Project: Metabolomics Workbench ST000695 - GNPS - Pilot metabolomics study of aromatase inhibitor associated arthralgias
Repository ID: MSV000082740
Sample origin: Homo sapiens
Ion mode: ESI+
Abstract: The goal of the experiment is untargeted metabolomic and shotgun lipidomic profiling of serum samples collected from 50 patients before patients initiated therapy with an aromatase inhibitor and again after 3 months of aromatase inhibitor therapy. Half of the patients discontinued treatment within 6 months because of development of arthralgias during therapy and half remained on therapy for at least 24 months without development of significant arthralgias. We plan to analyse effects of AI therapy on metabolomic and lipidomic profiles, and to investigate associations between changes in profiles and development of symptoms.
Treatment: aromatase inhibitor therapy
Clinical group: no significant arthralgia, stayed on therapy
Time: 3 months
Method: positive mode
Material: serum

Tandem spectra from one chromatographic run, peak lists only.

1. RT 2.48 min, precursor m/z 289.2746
{"masses": [59.0616,93.0721,95.0905,113.1286,185.1109,186.1118,226.1894,231.1073,236.2061,244.1123,244.1806,254.2202,272.2337,272.2836], "heights": [66,83,169,184,235,118,520,394,665,270,270,483,999,285]}

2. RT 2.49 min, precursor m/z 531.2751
{"masses": [91.0528,119.0860,133.0642,195.0386,235.1464,263.1244,279.1233,307.1130,307.1302,397.1975,411.1831,472.3092,486.2294,531.2729], "heights": [20,539,76,21,42,51,17,26,22,52,60,114,26,999]}

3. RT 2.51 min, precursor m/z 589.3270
{"masses": [59.0632,119.0855,201.0392,395.2451,485.2463,531.2696,531.2864,589.3264], "heights": [126,9,5,16,12,6,7,999]}

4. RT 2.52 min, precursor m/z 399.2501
{"masses": [59.0631,172.9906,173.0982,186.1436,186.9986,199.0252,199.0728,296.2899,299.1633,321.2100,338.9642,339.1816,340.1913,340.2200,341.1702,341.1821,356.9790,358.2054,381.3192,399.2458], "heights": [123,100,40,83,62,43,215,79,536,82,280,336,112,56,273,126,86,216,223,999]}

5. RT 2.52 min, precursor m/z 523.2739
{"masses": [59.0633,184.0679,195.0296,331.1454,389.3673,403.2130,419.2442,421.2332,463.2141,504.9424,505.4088,523.2694], "heights": [74,61,50,49,35,999,37,55,174,141,81,607]}

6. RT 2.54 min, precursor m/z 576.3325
{"masses": [119.0852,133.0688,232.9781,232.9905,233.9871,251.9987,263.1298,307.1198,322.2201,397.1888,411.1762,435.2649,499.1476,515.2343,516.1902,516.2408,531.2778,541.3196,558.4579,576.3298], "heights": [292,84,146,32,41,40,104,56,34,81,38,52,83,160,57,999,913,58,118,483]}

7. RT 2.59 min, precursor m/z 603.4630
{"masses": [195.0341,217.0203,321.2105,339.2214,395.1794,437.1923,439.1721,603.4619], "heights": [35,32,993,219,50,43,37,999]}

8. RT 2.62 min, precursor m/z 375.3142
{"masses": [101.0630,147.1149,181.1178,195.0398,216.1622,217.0161,256.9560,314.9896,315.0782,315.2052,315.2283,322.2050,330.1962,332.9884,340.2139,357.2394,357.3015,375.3128], "heights": [33,35,54,94,36,49,48,372,54,61,77,39,42,47,146,38,999,398]}

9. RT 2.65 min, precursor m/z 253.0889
{"masses": [59.0635,88.9371,114.9555,116.9685,134.9800,195.0372,253.0898], "heights": [473,44,75,824,87,999,65]}

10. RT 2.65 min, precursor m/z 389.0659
{"masses": [116.9675,134.9791,195.0359,371.0563,389.0602], "heights": [309,35,999,207,68]}

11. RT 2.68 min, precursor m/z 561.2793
{"masses": [59.0610,59.0680,374.9836], "heights": [793,397,999]}

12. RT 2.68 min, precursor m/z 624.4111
{"masses": [59.0637,624.4118], "heights": [23,999]}

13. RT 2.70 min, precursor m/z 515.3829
{"masses": [59.0648,133.0820,232.9872,321.2120,515.3889], "heights": [216,24,32,133,999]}

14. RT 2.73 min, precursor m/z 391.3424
{"masses": [75.0304,85.0657,89.0584,133.0838,149.0240,167.0379,195.0304,195.1221,251.0466,286.2161,338.1974,391.3457], "heights": [33,46,214,116,999,98,105,679,160,170,185,249]}

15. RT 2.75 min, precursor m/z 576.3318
{"masses": [119.0862,133.0646,263.1248,307.1176,397.2022,411.1779,531.2727,576.3316], "heights": [296,69,114,40,109,91,999,517]}

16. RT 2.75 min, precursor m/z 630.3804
{"masses": [100.1140,119.0870,133.0658,263.1268,268.3014,281.0512,307.1164,397.2040,411.1809,518.2786,531.2459,531.2733,599.8220,600.3173,630.3826], "heights": [76,131,62,61,140,21,33,132,64,169,51,470,46,46,999]}

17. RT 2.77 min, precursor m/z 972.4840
{"masses": [581.2391,637.3045,654.3293,972.4830], "heights": [168,999,227,151]}

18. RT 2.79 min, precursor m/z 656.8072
{"masses": [526.1813,527.1866,581.2395,582.2511,583.2470,637.3064,639.3126,640.3148,654.3303,656.8108], "heights": [43,90,79,90,413,252,999,56,38,66]}

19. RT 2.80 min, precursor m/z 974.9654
{"masses": [525.1734,581.2299,581.2510,637.3083,637.3565,638.3004,638.3328,639.3102,641.3154,654.3218,659.2645,659.2909,974.9684], "heights": [83,98,117,999,31,61,46,179,31,220,260,442,755]}

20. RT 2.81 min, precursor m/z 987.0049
{"masses": [581.2432,637.3014,637.3437,638.2953,638.3239,654.3315,682.3572,682.4038,683.3535,683.3737,987.0170], "heights": [103,596,217,217,217,55,999,168,112,336,270]}

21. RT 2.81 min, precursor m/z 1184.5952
{"masses": [397.1981,531.2729,548.3003,637.3077,654.3319,1184.6005], "heights": [42,999,65,172,58,335]}

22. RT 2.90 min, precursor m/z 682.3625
{"masses": [469.1027,469.1440,525.1828,581.2433,581.2804,622.3400,637.3022,637.3297,682.3615], "heights": [11,16,51,111,12,6,152,44,999]}

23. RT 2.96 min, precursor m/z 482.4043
{"masses": [89.0607,133.0867,177.1129,195.1212,283.1740,441.1499,465.3351,465.3728,465.3962,482.4002], "heights": [116,174,106,29,716,58,89,234,84,999]}

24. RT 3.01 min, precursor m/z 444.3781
{"masses": [59.0634,250.1719,299.1772,315.1985,347.3169,364.3421,399.2577,399.3141,409.2716,427.2979,427.3191,444.3801], "heights": [802,121,66,113,178,109,432,76,154,118,447,999]}

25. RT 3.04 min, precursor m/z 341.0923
{"masses": [59.0678,91.0550,98.9746,99.0065,117.0215,152.0654,158.9966,165.0681,170.8265,219.0189,296.3083], "heights": [255,158,330,495,538,204,183,213,108,368,999]}

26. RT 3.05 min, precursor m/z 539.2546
{"masses": [104.1075,107.0471,124.9919,131.0883,144.0549,159.0795,175.0149,184.0753,185.0708,185.0842,231.0716,231.0829,239.0422,253.1338,356.8740,357.0660,373.0999,457.3858,468.3882,478.8864,483.1582,483.2045,503.4061,521.3879,522.1653,522.4206,522.4384,539.2538], "heights": [19,89,24,40,13,260,107,75,37,15,31,41,25,43,41,20,31,35,23,47,121,47,48,144,49,212,31,999]}

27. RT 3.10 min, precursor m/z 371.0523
{"masses": [59.0629,73.0508,116.9668,129.0559,133.0822,134.9792,184.8654,195.0359,226.8928,232.9857,237.0813,266.9987,268.1060,268.2659,268.9464,281.0541,292.9967,310.3123,310.9836,310.9919,326.3044,329.0121,330.8440,343.8641,353.0558,354.1951,355.0692,371.0540], "heights": [636,57,537,60,61,77,36,999,40,212,41,400,87,456,369,122,113,373,105,70,120,144,48,49,249,100,587,957]}

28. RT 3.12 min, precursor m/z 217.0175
{"masses": [55.0561,57.9350,83.0483,98.9752,111.0441,113.0557,141.0671,155.0686,173.0837,175.9803,175.9914,199.1028,217.0187], "heights": [61,42,50,184,71,44,33,173,180,45,73,97,999]}

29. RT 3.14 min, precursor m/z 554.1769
{"masses": [207.0308,223.0606,225.0427,267.0008,281.0520,285.0119,297.0748,355.0685,371.1021,415.0360,419.1722,420.1921,445.1177,519.1254,537.1448,554.1722], "heights": [117,239,45,258,252,60,43,690,999,33,66,84,68,125,95,220]}

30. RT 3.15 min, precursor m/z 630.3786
{"masses": [83.0845,100.1115,119.0844,263.1280,307.1075,397.1993,531.2718,570.3826,613.3895,613.4117,630.3798], "heights": [30,207,83,64,25,80,713,23,35,43,999]}

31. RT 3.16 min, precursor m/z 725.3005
{"masses": [116.9689,195.0347,725.3112], "heights": [39,999,479]}

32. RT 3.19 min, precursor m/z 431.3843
{"masses": [81.0715,116.9678,134.9744,173.1317,175.1516,191.1418,195.0356,228.1996,237.0836,244.1882,414.3093,431.3859], "heights": [49,131,90,50,35,37,878,114,999,98,73,626]}

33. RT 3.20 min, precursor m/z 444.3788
{"masses": [59.0629,175.9172,250.1754,299.1491,311.3001,315.1848,321.2130,324.2302,347.3161,399.2521,427.3259,444.3807], "heights": [444,15,31,15,46,39,15,18,24,64,115,999]}

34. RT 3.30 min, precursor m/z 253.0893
{"masses": [59.0629,116.9683,134.9792,195.0359,253.0915], "heights": [307,462,50,999,109]}

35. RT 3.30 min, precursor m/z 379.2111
{"masses": [81.0696,123.1094,149.0219,195.0331,214.9552,217.0169,233.1853,251.1991,280.2266,282.0171,308.2196,326.2344,344.2387,362.2569], "heights": [51,126,304,106,209,56,217,211,127,64,250,999,35,913]}

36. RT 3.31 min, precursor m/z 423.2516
{"masses": [149.0244,156.9752,156.9819,157.9796,158.9958,167.0392,170.9932,173.0117,185.0084,187.0252,195.0371,199.0252,209.0842,237.1126,281.1184,341.1985,359.2097,382.2225,400.2284,400.2553,405.2657,423.2502], "heights": [43,68,34,35,61,63,135,97,107,43,39,54,40,49,35,999,186,440,42,56,56,288]}

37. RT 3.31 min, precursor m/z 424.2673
{"masses": [133.0804,149.0214,239.1482,323.2271,341.2339,342.1993,342.2146,364.2034,383.2395,407.3437], "heights": [41,52,104,999,137,70,42,57,182,157]}

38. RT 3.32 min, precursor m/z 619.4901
{"masses": [339.2506,425.2174,537.2285,619.4890], "heights": [122,22,8,999]}

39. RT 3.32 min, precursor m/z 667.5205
{"masses": [309.2140,323.2242,341.2373,382.2672,607.4973,626.0995,649.5030,667.5131], "heights": [286,728,243,27,560,630,124,999]}

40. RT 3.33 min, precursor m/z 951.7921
{"masses": [309.2137,323.2202,383.2542,607.4767,607.4925,667.5173,685.5218,891.7599,951.8036], "heights": [35,99,93,34,125,999,56,85,127]}

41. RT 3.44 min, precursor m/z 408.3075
{"masses": [81.0203,94.0273,136.0733,149.0235,150.0894,151.0981,164.1056,167.0365,178.1169,192.1388,195.1252,206.1484,220.1716,221.1752,236.1601,250.1765,251.0497,266.1734,279.1584,294.1712,325.2599,334.3120,362.3042,373.3091,391.2301,391.2871,391.3408,408.3073], "heights": [116,72,38,508,94,56,74,88,45,85,166,81,81,743,38,999,41,251,118,45,75,48,181,63,41,271,330,483]}

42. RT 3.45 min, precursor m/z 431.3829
{"masses": [59.0608,109.0956,116.9684,134.9800,137.0918,152.9883,181.1591,193.1635,195.0368,227.1691,228.1960,237.0818,244.1940,244.2530,272.2396,310.9742,396.2514], "heights": [40,37,179,80,36,63,67,35,911,69,69,999,72,48,34,54,41]}

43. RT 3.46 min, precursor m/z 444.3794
{"masses": [59.0628,133.0788,151.1514,250.1810,271.1451,310.2194,311.2900,323.2217,324.2256,342.2518,384.2550,399.2377,399.2589,427.2951,427.3195,444.3791], "heights": [555,29,22,56,18,63,38,66,154,46,124,18,86,31,37,999]}

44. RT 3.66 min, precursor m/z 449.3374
{"masses": [59.0622,93.0698,116.9726,123.1172,135.1146,153.1296,185.1195,195.0373,279.2335,297.2320,369.2951,386.9901,431.0283,431.2554,432.3053,432.3302,432.3713,449.3380], "heights": [999,51,114,44,62,86,54,171,326,46,127,52,82,55,55,82,83,694]}

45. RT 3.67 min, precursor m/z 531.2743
{"masses": [107.0846,119.0853,133.0636,135.0834,195.0381,199.1177,235.1510,243.0925,243.0991,263.1305,397.2059,411.1786,468.9457,531.2748], "heights": [14,406,84,32,37,19,27,14,35,63,80,27,29,999]}

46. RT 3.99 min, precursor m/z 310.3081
{"masses": [59.0508,72.0820,87.0458,101.0616,116.9687,149.0982,159.0656,195.0369,209.1229,237.0806,237.1089,265.1717,275.1687,275.2717,293.1872,293.2937,310.3108], "heights": [9,12,18,102,11,14,19,27,10,22,17,18,24,10,280,12,999]}

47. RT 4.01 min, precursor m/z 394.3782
{"masses": [59.0636,89.0584,115.0718,133.0831,148.8876,149.0215,150.0247,151.0289,195.0324,195.1222,226.2341,229.9385,232.9830,245.2251,250.9933,273.1794,274.9363,289.1703,293.0015,311.0056,335.1257,353.0648,359.2606,359.2948,377.1925,377.2117,377.2567,377.3287], "heights": [941,174,58,87,93,192,173,146,91,999,65,66,587,68,223,54,54,74,371,76,159,122,246,62,63,63,400,947]}

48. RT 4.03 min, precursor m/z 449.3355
{"masses": [59.0633,116.9676,195.0330,207.0997,345.0214,369.3009,388.9294,432.3350,449.3376], "heights": [728,28,89,24,24,33,25,44,999]}

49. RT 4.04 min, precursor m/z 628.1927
{"masses": [73.0482,207.0324,223.0633,266.9985,281.0523,285.0101,297.0820,341.0188,355.0702,371.1012,429.0879,445.1216,593.1621,628.1956], "heights": [34,61,260,169,189,33,82,191,976,999,120,267,54,551]}

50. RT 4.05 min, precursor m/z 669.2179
{"masses": [59.0620,195.0386,544.8959,548.9639,652.3458], "heights": [999,151,337,254,277]}

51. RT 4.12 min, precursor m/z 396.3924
{"masses": [55.0580,57.0725,59.0628,71.0876,101.0614,113.1320,149.0234,214.9146,249.0812,261.1466,325.2244,351.2424,361.1968,361.2466,378.0060,379.2110,396.3939], "heights": [35,37,999,45,132,103,975,39,99,141,36,55,67,32,33,428,391]}
